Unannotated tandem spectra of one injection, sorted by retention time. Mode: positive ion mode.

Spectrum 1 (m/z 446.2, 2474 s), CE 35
317.1[100]
308.0[59]
273.1[56]
383.1[49]
257.1[31]
371.1[23]
428.2[17]
299.1[14]
327.1[13]
429.1[12]
280.2[11]
402.1[9]
353.0[7]
385.2[6]
384.3[5]

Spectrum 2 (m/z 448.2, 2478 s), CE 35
430.1[100]
412.1[16]
286.2[8]
394.2[7]
268.0[7]
164.1[5]
328.1[3]

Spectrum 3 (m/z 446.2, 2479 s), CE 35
317.2[100]
273.1[62]
307.9[57]
383.1[56]
257.1[28]
371.1[19]
428.1[18]
299.1[18]
429.2[17]
327.1[16]
280.2[13]
402.2[12]
385.3[8]
353.0[7]
384.4[4]

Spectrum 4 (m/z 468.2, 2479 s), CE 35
450.1[100]
387.2[17]
432.1[11]
452.3[8]
348.2[7]
414.3[7]
329.2[5]
406.8[4]
371.2[4]

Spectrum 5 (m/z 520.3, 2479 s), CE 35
503.2[100]
502.6[9]
390.2[7]
358.1[5]

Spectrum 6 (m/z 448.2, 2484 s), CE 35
430.1[100]
412.1[19]
286.1[10]
394.2[9]
268.1[7]
328.1[6]
164.0[5]
431.1[4]

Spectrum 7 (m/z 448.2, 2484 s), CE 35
432.2[100]
414.1[21]
270.0[8]
384.1[7]
330.2[6]
396.2[6]
166.0[5]
354.1[3]

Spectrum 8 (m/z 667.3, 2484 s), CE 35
537.2[100]
389.1[35]
408.1[27]
519.2[19]
649.2[15]

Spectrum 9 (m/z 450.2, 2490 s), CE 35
432.1[100]
414.1[18]
384.2[8]
270.0[8]
330.1[6]
396.2[6]
166.1[4]
287.4[3]

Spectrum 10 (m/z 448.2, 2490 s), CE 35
430.1[100]
286.1[22]
412.2[15]
394.1[9]
268.0[6]
431.2[4]
164.0[4]

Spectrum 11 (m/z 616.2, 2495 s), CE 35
598.2[100]
483.1[77]
370.1[18]
580.1[15]
465.1[13]
481.2[8]
532.1[7]
417.1[7]
514.2[5]
463.3[4]
352.1[3]

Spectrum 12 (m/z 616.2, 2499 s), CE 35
598.1[100]
483.1[94]
370.1[20]
580.2[20]
465.1[12]
532.3[10]
417.3[8]
481.2[8]
514.2[6]
463.2[6]
352.1[4]
348.1[3]

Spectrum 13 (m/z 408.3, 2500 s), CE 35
261.2[100]
390.1[96]
391.1[54]
200.9[47]
242.9[44]
269.1[32]
233.0[31]
327.0[27]
240.1[23]
165.0[19]
398.9[17]
277.2[15]
260.4[15]
345.1[15]
246.1[14]
399.9[14]
132.0[13]
182.8[13]
252.0[12]
215.2[11]
377.2[10]
381.2[10]
332.9[10]
205.0[9]
363.1[8]
322.1[8]
223.1[7]
369.3[7]
282.3[7]
296.0[6]
348.3[6]
311.3[5]
247.2[5]
372.5[5]
228.8[5]
357.7[5]

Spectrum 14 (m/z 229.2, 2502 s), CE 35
211.1[100]
98.9[19]
116.9[9]
193.1[6]
175.1[5]

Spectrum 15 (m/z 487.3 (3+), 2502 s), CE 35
671.1[100]
388.4[48]
475.6[31]
662.2[21]
685.4[15]
775.5[10]
668.4[6]
614.7[6]
663.0[6]
343.2[5]
334.2[5]
605.8[5]
431.8[4]
667.3[4]
325.3[3]
379.4[3]
469.4[3]
441.6[3]

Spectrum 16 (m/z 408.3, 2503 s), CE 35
261.1[100]
390.1[61]
363.3[35]
201.0[30]
243.1[26]
391.3[26]
269.2[25]
318.3[19]
239.7[15]
245.2[13]
206.0[12]
327.0[10]
208.1[10]
364.3[10]
398.9[9]
392.1[9]
246.1[9]
277.1[8]
296.1[8]
205.0[8]
165.0[8]
362.3[7]
190.9[7]
396.3[7]
146.8[6]
400.0[6]
354.3[6]
233.1[6]
295.2[5]
379.2[5]
394.3[5]
308.0[5]
207.0[5]
319.0[5]
267.2[5]
182.8[5]

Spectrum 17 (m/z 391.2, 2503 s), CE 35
148.9[100]
278.8[27]
373.2[25]
167.0[25]
382.1[18]
228.1[16]
374.1[16]
308.3[11]
260.4[10]
344.7[8]
326.2[8]
364.1[8]
200.2[8]
383.2[7]
363.3[7]
331.3[7]
328.1[7]
364.8[7]
355.3[6]
310.2[5]
274.9[5]
300.2[5]
263.2[5]
347.3[5]
125.0[4]
216.1[4]
171.1[4]
333.4[4]
375.8[4]
371.8[4]
218.9[3]
377.2[3]
289.4[3]

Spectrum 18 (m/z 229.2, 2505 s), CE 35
211.1[100]
98.9[19]
116.9[8]
193.1[6]
175.0[5]

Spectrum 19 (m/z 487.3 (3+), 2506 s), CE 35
670.9[100]
475.6[57]
388.2[43]
662.0[21]
614.4[14]
685.5[12]
469.2[10]
320.4[8]
775.5[8]
671.6[7]
343.1[6]
432.0[6]
458.6[6]
668.3[6]
605.4[5]
311.2[5]
667.6[3]

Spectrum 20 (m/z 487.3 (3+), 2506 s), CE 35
671.2[100]
388.2[49]
475.7[31]
662.2[23]
388.9[16]
685.4[15]
775.4[13]
614.4[8]
615.1[8]
667.6[8]
343.0[7]
662.9[7]
320.4[7]
721.9[6]
325.1[6]
776.5[6]
334.4[5]
469.5[5]
656.7[4]
668.5[4]
686.5[4]

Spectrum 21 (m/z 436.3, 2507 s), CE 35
229.1[100]
210.9[39]
185.1[29]
213.0[27]
291.1[15]
373.1[14]
390.7[10]
418.1[8]
315.2[6]
291.8[5]
412.3[5]
214.1[5]
186.1[4]
427.6[4]
255.6[3]
416.1[3]
419.2[3]

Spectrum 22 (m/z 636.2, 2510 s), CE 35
474.1[100]
430.1[26]
301.1[13]
345.3[8]
456.2[7]
618.2[5]

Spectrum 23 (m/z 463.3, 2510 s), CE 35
263.1[100]
445.3[9]

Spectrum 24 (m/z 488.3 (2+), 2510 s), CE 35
388.3[100]
775.5[23]
479.4[11]
201.0[5]
856.5[5]

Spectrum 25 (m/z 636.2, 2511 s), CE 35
475.1[100]
474.2[35]
431.2[21]
457.1[11]
302.2[11]
430.1[10]
301.2[10]
619.1[9]
346.0[8]
345.1[6]
618.4[3]

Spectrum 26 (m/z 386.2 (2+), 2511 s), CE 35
606.3[100]
166.0[48]
363.2[33]
119.9[21]
607.4[17]
493.3[10]
364.0[10]
377.4[9]
289.7[8]
545.4[8]
578.5[5]
588.3[5]
303.8[3]

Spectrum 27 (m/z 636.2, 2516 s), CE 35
474.1[100]
430.2[27]
301.1[12]
345.2[10]
456.1[7]
618.2[5]

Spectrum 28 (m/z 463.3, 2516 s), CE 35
263.1[100]
445.3[8]

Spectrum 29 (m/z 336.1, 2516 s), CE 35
304.1[100]
215.0[35]
318.2[17]
121.9[4]
183.0[3]

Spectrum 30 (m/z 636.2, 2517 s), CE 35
475.1[100]
474.2[41]
431.2[25]
430.1[10]
346.2[10]
302.2[9]
457.2[8]
345.1[7]
301.2[7]
619.3[7]
618.5[6]
456.3[5]

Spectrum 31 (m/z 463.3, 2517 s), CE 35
264.1[100]
263.1[68]
446.2[19]

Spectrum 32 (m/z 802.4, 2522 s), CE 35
306.1[100]
784.4[64]
640.4[56]
288.2[11]
304.2[8]
622.4[5]
468.2[4]
766.4[3]
508.4[3]

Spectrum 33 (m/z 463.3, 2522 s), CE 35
263.1[100]
445.3[9]

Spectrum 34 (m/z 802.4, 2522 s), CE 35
306.1[100]
640.4[45]
784.4[42]
785.3[23]
641.5[19]
307.1[13]
288.2[11]
304.2[6]
468.4[4]
766.4[3]
622.5[3]

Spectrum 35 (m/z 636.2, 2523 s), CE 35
474.2[100]
430.2[25]
301.2[13]
618.2[12]
473.6[9]
345.1[9]
370.1[7]
456.1[7]
617.4[4]

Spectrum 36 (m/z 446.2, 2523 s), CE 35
317.1[100]
273.1[92]
402.2[50]
299.1[20]
257.0[8]
371.1[8]
428.1[7]
327.2[6]
353.1[6]
384.3[3]

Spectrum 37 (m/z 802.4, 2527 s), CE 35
306.1[100]
784.4[42]
640.4[41]
304.2[7]
288.2[7]
622.4[5]

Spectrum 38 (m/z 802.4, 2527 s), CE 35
306.1[100]
640.4[34]
784.4[31]
785.5[17]
641.5[14]
307.1[11]
288.2[10]
304.1[7]
622.4[4]

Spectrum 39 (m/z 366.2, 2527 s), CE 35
235.0[100]
207.1[24]
348.0[3]

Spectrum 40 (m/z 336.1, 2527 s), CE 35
304.1[100]
215.0[39]
170.9[35]
166.0[30]
318.1[26]
143.0[17]
121.9[5]
120.0[4]
183.0[4]

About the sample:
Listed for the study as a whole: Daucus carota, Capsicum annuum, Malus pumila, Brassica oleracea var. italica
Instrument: LTQ-FT (Thermo Fisher Scientific)
Run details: tissue: fruit; isolate: KDRI2022_SE62_KP009; organism: Capsicum annuum
Data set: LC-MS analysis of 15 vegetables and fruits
